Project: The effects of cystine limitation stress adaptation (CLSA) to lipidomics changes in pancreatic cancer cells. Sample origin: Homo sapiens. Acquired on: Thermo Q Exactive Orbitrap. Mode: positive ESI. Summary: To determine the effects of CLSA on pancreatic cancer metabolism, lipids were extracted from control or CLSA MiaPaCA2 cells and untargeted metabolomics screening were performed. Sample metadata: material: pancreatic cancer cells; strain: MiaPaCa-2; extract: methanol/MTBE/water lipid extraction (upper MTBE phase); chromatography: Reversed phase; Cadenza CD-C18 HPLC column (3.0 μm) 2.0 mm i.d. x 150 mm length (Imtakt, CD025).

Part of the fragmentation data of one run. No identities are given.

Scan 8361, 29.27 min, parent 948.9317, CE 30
mz	Height
102.1281	100.0
85.1018	11.6

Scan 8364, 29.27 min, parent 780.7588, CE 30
mz	Height
102.1282	100.0
85.1018	13.2

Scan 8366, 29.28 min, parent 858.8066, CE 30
mz	Height
102.1282	100.0
85.1018	14.9

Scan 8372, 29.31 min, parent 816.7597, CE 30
mz	Height
60.0816	100.0
59.0612	6.6

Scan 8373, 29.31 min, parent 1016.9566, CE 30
mz	Height
74.0971	100.0
102.1282	3.6
88.1126	2.8
170.1539	2.6

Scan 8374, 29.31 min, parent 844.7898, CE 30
mz	Height
88.1126	100.0
71.0862	5.5

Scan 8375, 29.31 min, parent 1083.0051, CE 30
mz	Height
88.1126	100.0
102.1282	5.8

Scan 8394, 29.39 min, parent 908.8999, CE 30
mz	Height
88.1127	100.0
102.1282	3.7
71.0863	2.8

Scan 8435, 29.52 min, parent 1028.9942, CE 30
mz	Height
102.1282	100.0
85.1018	9.0
88.1126	2.3

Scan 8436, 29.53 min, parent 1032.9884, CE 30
mz	Height
102.1282	100.0
85.1018	9.7
74.0971	3.2
88.1127	2.4

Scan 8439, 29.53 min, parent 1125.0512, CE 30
mz	Height
102.1282	100.0
85.1018	10.4

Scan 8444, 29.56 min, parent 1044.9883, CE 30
mz	Height
74.0971	100.0
88.1126	39.4
102.1282	18.2

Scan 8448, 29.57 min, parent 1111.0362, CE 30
mz	Height
88.1127	100.0
102.1282	18.6

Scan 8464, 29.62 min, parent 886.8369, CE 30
mz	Height
102.1282	100.0
85.1018	15.5
97.2571	4.0

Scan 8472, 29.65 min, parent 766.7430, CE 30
mz	Height
60.0816	100.0
59.0612	7.3
102.1281	6.9
88.1126	2.7

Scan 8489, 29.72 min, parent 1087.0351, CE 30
mz	Height
102.1281	100.0
85.1018	8.3
88.1126	3.3

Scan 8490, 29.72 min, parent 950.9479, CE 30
mz	Height
102.1282	100.0
85.1018	7.4
88.1126	3.2

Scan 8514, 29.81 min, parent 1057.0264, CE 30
mz	Height
102.1281	100.0
85.1018	7.6
88.1127	4.1

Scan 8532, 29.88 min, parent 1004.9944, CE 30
mz	Height
102.1282	100.0
85.1018	7.0

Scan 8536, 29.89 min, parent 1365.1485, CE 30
mz	Height
102.1282	100.0

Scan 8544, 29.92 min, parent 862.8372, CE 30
mz	Height
102.1282	100.0
85.1018	15.0

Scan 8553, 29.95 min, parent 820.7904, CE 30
mz	Height
60.0816	100.0
59.0612	7.1
102.1283	2.1

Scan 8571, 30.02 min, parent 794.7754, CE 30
mz	Height
60.0816	100.0
59.0612	6.3

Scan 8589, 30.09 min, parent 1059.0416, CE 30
mz	Height
102.1282	100.0
85.1018	6.2

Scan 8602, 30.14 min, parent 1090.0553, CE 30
mz	Height
102.1282	100.0
85.1018	9.1
103.1315	9.1

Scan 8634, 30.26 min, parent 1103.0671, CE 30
mz	Height
102.1281	100.0
85.1018	8.0

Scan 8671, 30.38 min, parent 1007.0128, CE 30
mz	Height
102.1282	100.0
103.1316	8.8
85.1019	6.0
88.1127	2.5

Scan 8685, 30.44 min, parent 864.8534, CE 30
mz	Height
102.1282	100.0
85.1018	13.2

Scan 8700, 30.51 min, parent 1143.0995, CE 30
mz	Height
88.1127	100.0
102.1282	7.2
149.0234	3.3

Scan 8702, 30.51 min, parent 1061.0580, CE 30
mz	Height
102.1282	100.0
85.1018	6.1

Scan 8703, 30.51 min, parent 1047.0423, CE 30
mz	Height
88.1127	100.0
102.1282	7.5

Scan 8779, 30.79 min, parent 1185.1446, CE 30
mz	Height
102.1282	100.0
85.1018	8.1

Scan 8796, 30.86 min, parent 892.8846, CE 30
mz	Height
102.1282	100.0
85.1018	14.3
88.1127	3.2

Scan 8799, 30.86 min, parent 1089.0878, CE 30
mz	Height
102.1282	100.0
85.1018	7.5

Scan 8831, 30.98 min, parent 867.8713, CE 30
mz	Height
102.1282	100.0
85.1018	15.9
103.1315	11.4
88.1127	2.4

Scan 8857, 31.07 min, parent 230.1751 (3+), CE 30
mz	Height
230.1750	100.0
202.1801	32.9
212.1646	30.2
170.1538	21.9
212.2007	21.2
184.1697	14.3
112.1124	11.6
195.1379	9.0
72.0450	5.9
68.9016	5.3
97.2552	4.4
68.9036	4.1
123.1170	3.9
194.1541	3.8
213.1123	3.7
58.0659	3.7
195.1015	3.7
155.0703	3.7
167.1431	3.5
154.1589	3.1
213.1484	3.1
60.0816	1.9

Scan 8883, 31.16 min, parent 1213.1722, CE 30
mz	Height
102.1282	100.0
85.1018	9.3

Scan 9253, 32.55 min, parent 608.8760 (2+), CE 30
mz	Height
200.9523	100.0
102.1282	42.8
97.2560	8.6
226.9516	7.8
336.9272	7.7
88.1127	6.4
99.0447	4.9
97.0653	3.6
85.1019	2.0
